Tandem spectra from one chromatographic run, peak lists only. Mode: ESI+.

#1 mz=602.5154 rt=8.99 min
strong (>30%): 88.1129 602.5123
medium (5-30%): 88.0778
weak (<5%): 100.1120 177.1114

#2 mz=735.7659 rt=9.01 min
strong (>30%): 634.6444 636.6533 648.6654 735.7557
medium (5-30%): 88.1139 184.0730 362.3141 438.3627 575.4903 576.5032 618.6028 618.6288 700.6262 717.6115

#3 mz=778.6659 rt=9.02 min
strong (>30%): 743.6205 778.6585
medium (5-30%): 221.0469 461.2917 473.3303 679.6753 725.6003 761.6340
weak (<5%): 237.0417 579.5328 661.6634 713.5705 725.6256 731.5670

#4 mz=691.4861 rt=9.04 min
strong (>30%): 691.4851
medium (5-30%): 347.1771 403.2420 459.3013 673.6580
weak (<5%): 147.1176 177.1304 233.1917 291.1135 413.2640 631.2776 673.4918 686.6357 686.6594

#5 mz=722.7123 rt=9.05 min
strong (>30%): 722.7130
medium (5-30%): 59.0632 623.6533
weak (<5%): 264.2678 268.3000 269.3035 369.3534 605.6411 607.5654 622.6478 646.6500 664.6550

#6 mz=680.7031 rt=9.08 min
strong (>30%): 662.6725 663.4528 680.6964
medium (5-30%): 59.0635 367.3363 369.3517 495.2692 551.3301 607.3894
weak (<5%): 413.2649 414.2675 439.1995 565.5181 645.5836

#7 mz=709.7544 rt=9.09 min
strong (>30%): 622.6478 646.6477 709.7477
medium (5-30%): 88.1129 264.2687 604.6353 664.6589
weak (<5%): 59.0633 268.2993 282.2798 429.3757 628.6400 674.6077 691.6451

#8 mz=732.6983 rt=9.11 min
strong (>30%): 732.6964
medium (5-30%): 88.1128 184.0728
weak (<5%): 281.1892 337.2747 369.3508 370.3542 371.3617 435.3863 463.3944 547.3287 645.5944 697.5763 697.6021

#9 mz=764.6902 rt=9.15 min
strong (>30%): 764.6896
medium (5-30%): 100.1128 579.5334 682.6282 702.6027
weak (<5%): 83.0868 343.2590 369.3519 422.3283 647.6512 665.6595 679.6073 681.6276 746.6742

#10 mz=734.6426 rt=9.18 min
strong (>30%): 184.0709 734.6337
medium (5-30%): 266.2850 369.3469 369.3631 437.4110 551.4997 567.5294 609.2498 627.2515 671.5606 696.5853 699.6339 716.6057

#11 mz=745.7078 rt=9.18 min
strong (>30%): 88.0769 745.7086
medium (5-30%): 88.1132

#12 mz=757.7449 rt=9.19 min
strong (>30%): 100.1125 757.7407
medium (5-30%): 83.0866 697.5873
weak (<5%): 55.0570

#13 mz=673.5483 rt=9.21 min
strong (>30%): 638.6157
medium (5-30%): 358.3412
weak (<5%): 369.3475

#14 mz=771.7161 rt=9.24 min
strong (>30%): 771.7056
medium (5-30%): 114.0914 184.0727 352.2159 360.3582 431.2842 640.6309 709.5424 711.5618 753.5526
weak (<5%): 491.3084 706.4540 736.5079 754.5303

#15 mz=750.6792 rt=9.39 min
strong (>30%): 750.6683
medium (5-30%): 88.1133
weak (<5%): 88.0769 295.2266 369.3531 549.4857 650.6794 651.6816

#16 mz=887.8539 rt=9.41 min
strong (>30%): 887.8463
medium (5-30%): 88.1128 574.4886 575.4937 576.5002 770.7339 782.7349 786.6020 788.7536 800.7457 870.7177
weak (<5%): 502.4954 827.7166 870.7687

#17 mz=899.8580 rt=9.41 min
strong (>30%): 782.7387 800.7465 899.8523
medium (5-30%): 59.0632 100.1132 184.0731 264.2671 502.4922 518.4941 520.5063 792.5529 812.6133 817.6091
weak (<5%): 822.5858

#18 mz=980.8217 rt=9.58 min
strong (>30%): 963.7259
medium (5-30%): 291.2314 655.4933

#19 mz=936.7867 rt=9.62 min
strong (>30%): 601.5151 625.5168 919.7401
medium (5-30%): 88.0761 88.1137 599.4978 615.5029 623.5006 627.5382 637.4843 639.4973
weak (<5%): 575.5049 901.7105 921.6695

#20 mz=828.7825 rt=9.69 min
strong (>30%): 810.7650 828.7747
medium (5-30%): 264.2688 530.5290 531.4376 561.4859 573.4873 575.5000 811.6790
weak (<5%): 184.0711 236.2396 546.5201 569.4544 571.4711

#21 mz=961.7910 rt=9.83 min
strong (>30%): 961.8022
medium (5-30%): 901.6656 901.7017 944.7920
weak (<5%): 59.0632 431.3090 874.8201 875.6740 876.7128 902.6230 926.7678 926.8054 944.7134 944.8518

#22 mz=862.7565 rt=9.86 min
strong (>30%): 551.5030 862.7446
medium (5-30%): 575.5042 577.5197 845.7161
weak (<5%): 589.4828

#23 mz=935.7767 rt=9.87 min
strong (>30%): 935.7804
medium (5-30%): 59.0619 850.7014

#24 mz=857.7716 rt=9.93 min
strong (>30%): 602.5227 839.7980
medium (5-30%): 535.4608 536.4749 557.4556 559.5603 560.4785 562.4894 576.5043 590.5171 598.4894 600.5080 601.5146 840.7122

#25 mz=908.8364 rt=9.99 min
strong (>30%): 587.5018 611.4984 890.8331 891.7366
medium (5-30%): 262.2501 264.2690 561.4882 575.4986 599.5024 601.5148 610.5931 623.5015 635.5037 649.5134

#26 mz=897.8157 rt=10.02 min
strong (>30%): 597.4861 598.4894 599.5014 600.5041 601.5177 602.5202 880.7430
medium (5-30%): 261.2216 574.4898 576.5043 624.5047 626.5189 862.7343
weak (<5%): 337.2746

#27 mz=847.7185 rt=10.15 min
strong (>30%): 549.4877 550.4914 552.5069 573.4877 574.4913 575.5037 576.5071
medium (5-30%): 547.4706 548.4767 551.5028 578.5209 602.5231 812.7231 830.7301

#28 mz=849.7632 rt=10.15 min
strong (>30%): 849.7635
medium (5-30%): 550.4865 551.4936 552.4997 553.5103 574.4908 575.4914 576.4974 577.5090 578.5151 832.7430
weak (<5%): 549.4821 554.5106 579.5258

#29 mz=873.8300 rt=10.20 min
strong (>30%): 573.4882 574.4912 575.5023 576.5054 577.5187 578.5220 599.5027 600.5064 602.5215 856.7454
medium (5-30%): 261.2225 313.2747 601.5203 838.7370

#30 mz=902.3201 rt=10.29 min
strong (>30%): 597.8627 902.3229
medium (5-30%): 577.5145 578.5227 579.5236 580.5301 581.5339 598.8697 601.5140 602.5161 613.8890 627.5164 628.5256 884.7739

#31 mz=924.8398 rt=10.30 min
strong (>30%): 575.5022 577.5172 603.5331 625.5168 627.5337 651.5327 907.7729
medium (5-30%): 287.2369 295.2422 313.2559 315.2684 339.2897 601.5179 889.7620

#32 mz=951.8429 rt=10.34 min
strong (>30%): 603.5303 604.5355 651.5308 652.5356 654.5479 934.7905
medium (5-30%): 576.5034 601.5162 602.5209 630.5498 650.5209 653.5478 677.5468 678.5522

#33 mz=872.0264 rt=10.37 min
strong (>30%): 263.2556 265.2694 572.5750 574.4889 574.6046 575.5081 598.4862 599.4932 599.5244 600.5024 601.5266 615.6216 784.5756 854.8366

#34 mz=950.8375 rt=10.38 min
strong (>30%): 577.5181 603.5329 629.5484 649.5168 651.5322 653.5472 677.5477 933.7867
medium (5-30%): 313.2531 339.2883 601.5168 623.5026 625.5175 627.5325

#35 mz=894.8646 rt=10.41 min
strong (>30%): 894.8575
medium (5-30%): 264.2668 614.6204
weak (<5%): 262.2526 369.3482 392.3905 577.5117 578.5165 579.5264 612.4974 612.6038 829.6638 859.7164 891.8905

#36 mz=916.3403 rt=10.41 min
strong (>30%): 611.8771 612.8839 916.3369
medium (5-30%): 613.8888
weak (<5%): 610.8724 614.8949

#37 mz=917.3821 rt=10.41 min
strong (>30%): 612.8840 613.8907
medium (5-30%): 611.8772 614.8943

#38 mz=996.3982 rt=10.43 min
strong (>30%): 996.3981
medium (5-30%): 88.1129 100.1126
weak (<5%): 55.0588 88.0771

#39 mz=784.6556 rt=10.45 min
strong (>30%): 184.0735 784.6490
medium (5-30%): 88.0772
weak (<5%): 782.1098

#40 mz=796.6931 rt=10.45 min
strong (>30%): 796.6980
medium (5-30%): 100.1127
weak (<5%): 184.0733 367.1996 368.1987 523.4680 551.5030 695.5782 745.5256

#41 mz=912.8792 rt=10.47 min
strong (>30%): 591.5339 613.5184 615.5317 630.6177 632.6318 894.8649 895.7748
medium (5-30%): 264.2680 565.5217 599.4984 614.6257 625.5175 627.5308 639.5292

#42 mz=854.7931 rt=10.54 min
strong (>30%): 854.7944
medium (5-30%): 553.5093 554.5126 555.5120 579.5264 580.5316 581.5316
weak (<5%): 551.4900 552.5063 577.5394 578.5020 578.5271 579.4909 696.5823

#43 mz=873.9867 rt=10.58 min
strong (>30%): 575.5012 576.5056 600.5046 856.7435
medium (5-30%): 573.4858 574.4886 577.5236 578.5204 599.5021 601.5172 602.5212
weak (<5%): 838.7425

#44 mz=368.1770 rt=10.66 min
strong (>30%): 88.1182 97.1045 281.1028
medium (5-30%): 120.0906

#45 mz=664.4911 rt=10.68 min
strong (>30%): 369.3520
medium (5-30%): 367.3373 496.2751 551.3481 552.3262 629.5429 647.4543
weak (<5%): 189.1650 440.2007 496.2631 608.4112 647.5674

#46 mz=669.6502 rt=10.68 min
strong (>30%): 370.3553 371.3599 372.3620
medium (5-30%): 369.3529
weak (<5%): 161.1309

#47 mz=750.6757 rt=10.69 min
strong (>30%): 100.1137
medium (5-30%): 88.1137 101.1161 102.0927 102.1289 369.3516 663.4503
weak (<5%): 83.0856 748.3113

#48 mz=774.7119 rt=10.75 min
strong (>30%): 774.7059
medium (5-30%): 100.1134
weak (<5%): 83.0855 184.0730 345.2096 346.2229 370.3593

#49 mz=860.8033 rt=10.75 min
strong (>30%): 563.5399 587.5388 860.7970
medium (5-30%): 537.5175 561.5234 565.5563 573.4885 575.5029 589.5619 601.5198 843.7817
weak (<5%): 578.5316 615.5746 843.7380

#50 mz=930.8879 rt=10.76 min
strong (>30%): 603.5345 631.5651
medium (5-30%): 605.5496 629.5500 657.5818 913.8207
weak (<5%): 575.5031 577.5187 633.5826

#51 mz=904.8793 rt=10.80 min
strong (>30%): 603.5323 605.5471
medium (5-30%): 577.5186 607.5633 631.5648 887.8048
weak (<5%): 575.5018

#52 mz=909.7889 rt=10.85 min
strong (>30%): 909.7821
medium (5-30%): 579.5322 871.7659
weak (<5%): 59.0637 580.5200 627.5275 849.8030

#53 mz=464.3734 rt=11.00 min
strong (>30%): 74.0980 431.0855 447.1213 464.3677
medium (5-30%): 88.1176 100.1141 341.0182 343.0096 381.1856
weak (<5%): 223.0680 363.1980

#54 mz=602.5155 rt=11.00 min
strong (>30%): 88.1127 602.5098
medium (5-30%): 88.0765
weak (<5%): 252.2677

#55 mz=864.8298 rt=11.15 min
strong (>30%): 565.5560 591.5714 864.8373
medium (5-30%): 563.5430 577.5225 593.5847 619.6041 847.8132
weak (<5%): 579.5324 647.6395

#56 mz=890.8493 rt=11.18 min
strong (>30%): 593.5837 617.5826 890.8438
medium (5-30%): 575.4961 589.5600 591.5692 619.6017 645.6148 873.8303
weak (<5%): 547.4731 603.5287 873.7806

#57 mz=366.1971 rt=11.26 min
strong (>30%): 88.1134 279.0931 366.2009
medium (5-30%): 201.0473
weak (<5%): 263.0141 331.2552

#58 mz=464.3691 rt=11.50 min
strong (>30%): 74.0980 464.3727
medium (5-30%): 343.0134 429.0890 431.0928 447.1147
weak (<5%): 88.1127 341.0154 365.2080 381.2171

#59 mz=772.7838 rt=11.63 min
strong (>30%): 475.5231 755.7626 772.7874
medium (5-30%): 492.5488
weak (<5%): 279.2318 298.2729 571.6160 643.6392

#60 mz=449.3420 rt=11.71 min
strong (>30%): 59.0628 449.3390
medium (5-30%): 350.3404
weak (<5%): 88.1111 366.1755 389.0937

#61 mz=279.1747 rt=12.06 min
strong (>30%): 98.9762 149.0232 158.9965 159.0327 201.0461
medium (5-30%): 88.1132 158.0129 205.0856 219.0542 219.0905
weak (<5%): 121.0287 173.0521 219.0179

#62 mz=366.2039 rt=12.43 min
strong (>30%): 88.1133 279.0939 366.2003
medium (5-30%): 201.0456
weak (<5%): 223.1079

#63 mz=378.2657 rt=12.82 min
strong (>30%): 279.0931 378.2606
medium (5-30%): 100.1129 201.0459 256.9648 257.9682 295.1732
weak (<5%): 88.1134 279.1656 297.0097

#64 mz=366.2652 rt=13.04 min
strong (>30%): 88.1133 279.0936
medium (5-30%): 201.0469 223.1078 366.2605
weak (<5%): 88.0765

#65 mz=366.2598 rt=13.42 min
strong (>30%): 88.1130 279.0934
medium (5-30%): 201.0461 223.1073 366.2578
weak (<5%): 88.0764

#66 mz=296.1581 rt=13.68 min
strong (>30%): 149.0233 296.1559
medium (5-30%): 84.0827 88.1142 100.1131 166.0074 170.0911 184.0192 205.0847 212.1037 240.0819 254.1513 279.1594 279.1788

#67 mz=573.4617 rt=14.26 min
strong (>30%): 573.4654
medium (5-30%): 59.0632
weak (<5%): 100.1143 183.1866 253.9776 261.1137 415.2717 453.1949 513.1652

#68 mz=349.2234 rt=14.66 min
strong (>30%): 254.9041 286.8938 296.9149 314.9249 331.9527
medium (5-30%): 88.1132 102.1280 244.8807 265.1643 272.9812 277.8982 295.9068 307.1760 332.0059

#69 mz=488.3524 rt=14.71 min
strong (>30%): 471.3327 488.3572
medium (5-30%): 88.1138 359.2074
weak (<5%): 89.0609 100.1139 102.1282 121.0660 133.0867 165.0898 405.2253 429.2212 429.2301 471.2766

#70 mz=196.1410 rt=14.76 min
strong (>30%): 113.9512 154.9773 196.1448
medium (5-30%): 69.9631 71.9417 112.0513 137.1070 154.0978
weak (<5%): 154.0594

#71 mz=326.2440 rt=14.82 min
strong (>30%): 88.1135 326.2452
medium (5-30%): 88.0779 89.1175 100.1134 127.0855 181.0138 225.1538 239.1446 265.9562 265.9911 309.2270
weak (<5%): 59.0520 309.1620

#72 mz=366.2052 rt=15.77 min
strong (>30%): 88.1132 279.0935
medium (5-30%): 201.0466 223.1059
weak (<5%): 88.0774 181.0618

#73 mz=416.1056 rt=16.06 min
strong (>30%): 88.1133 416.1099
medium (5-30%): 88.0774
weak (<5%): 128.9546 355.8544 380.9143

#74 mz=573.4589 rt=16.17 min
strong (>30%): 59.0631
medium (5-30%): 183.1906 261.1102 453.1917 513.1817
weak (<5%): 100.1140

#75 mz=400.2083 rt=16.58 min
strong (>30%): 88.1132
medium (5-30%): 74.0979 88.0768 383.2807 400.2135
weak (<5%): 100.1132 257.9695 279.9307 339.9804

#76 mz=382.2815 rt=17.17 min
strong (>30%): 382.2828
medium (5-30%): 88.1138 100.1133 102.1304 281.1242 283.1735 295.2095
weak (<5%): 84.0825 127.0891 213.1207 260.9540 261.9612 295.0857 295.1747

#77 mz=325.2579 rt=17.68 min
strong (>30%): 88.1132 325.2603
medium (5-30%): 84.0822 127.0880 196.1477 208.1709 223.1074 224.1080 224.1753 238.1546 242.1874 264.9866 266.1907 283.1664

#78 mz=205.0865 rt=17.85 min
strong (>30%): 118.0889 164.9219 187.9952
medium (5-30%): 98.0911 103.0009 128.9590 145.0117 146.9113 149.0170 163.0534 164.0362 169.9686 170.9690 186.9912

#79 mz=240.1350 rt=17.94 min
strong (>30%): 127.0866 240.1363
medium (5-30%): 85.0403 180.9749 223.1190
weak (<5%): 84.0827 114.0311 163.0787 164.0757 177.0561 181.0571 195.1240 198.0921 198.1125

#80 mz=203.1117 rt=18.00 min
strong (>30%): 82.9992 101.0088 143.0539 203.1138
medium (5-30%): 98.0965 101.9742 102.9678 111.0061 128.9539 142.9755 143.0188 159.0889 161.0945 173.1050

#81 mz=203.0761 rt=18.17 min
strong (>30%): 82.9993 101.0094 143.0546
medium (5-30%): 98.0975 143.0197 161.0940 162.0066 162.0321 185.1267 203.0784
weak (<5%): 101.9496 125.0312 128.9557 185.0439

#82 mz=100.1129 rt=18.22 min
strong (>30%): 55.0576 83.0873 100.1140
medium (5-30%): 53.0414

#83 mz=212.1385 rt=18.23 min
strong (>30%): 195.1242 212.1410
medium (5-30%): 84.0865 128.0445 129.1374 170.0930 170.1261 177.1103
weak (<5%): 69.0457 100.1120 127.0814 129.1037 133.0858 152.1151

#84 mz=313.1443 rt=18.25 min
strong (>30%): 91.0556 149.0238
medium (5-30%): 186.8946 205.0911
weak (<5%): 121.0272

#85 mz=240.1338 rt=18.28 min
strong (>30%): 127.0864 240.1359
medium (5-30%): 85.0422 138.9654 180.9791 223.1560
weak (<5%): 149.0224 158.0089 181.0156 197.0899 198.1223 198.1590 198.9577 223.1088

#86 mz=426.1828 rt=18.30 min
strong (>30%): 100.1129 426.1859
medium (5-30%): 83.0890 296.9887 305.9460 321.9530
weak (<5%): 172.9900 173.9810 305.9193 365.9840 407.8513

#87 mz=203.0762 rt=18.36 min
strong (>30%): 82.9986 101.0088 143.0557
medium (5-30%): 101.9520 101.9723 111.0034 125.0221 143.0162 162.0023 186.1137 203.0759
weak (<5%): 71.9543 143.0306 161.0937

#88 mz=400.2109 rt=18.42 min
strong (>30%): 88.0767 88.1134 339.9750
medium (5-30%): 74.0976 100.1113 220.9249 256.9631 257.9704 279.9314 279.9868 296.9510 339.9531 341.1825
weak (<5%): 180.9696

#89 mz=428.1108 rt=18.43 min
strong (>30%): 100.1134 428.1135
medium (5-30%): 55.0569 83.0891 88.0738 88.1177 102.1303 194.9318 204.9405 220.0050 262.0503 271.1599 277.9312 323.8884

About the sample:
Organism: Homo sapiens
Treatment: peak exercise
Material: plasma
Clinical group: scleroderma, high risk, normal pulmonary pressures
Method: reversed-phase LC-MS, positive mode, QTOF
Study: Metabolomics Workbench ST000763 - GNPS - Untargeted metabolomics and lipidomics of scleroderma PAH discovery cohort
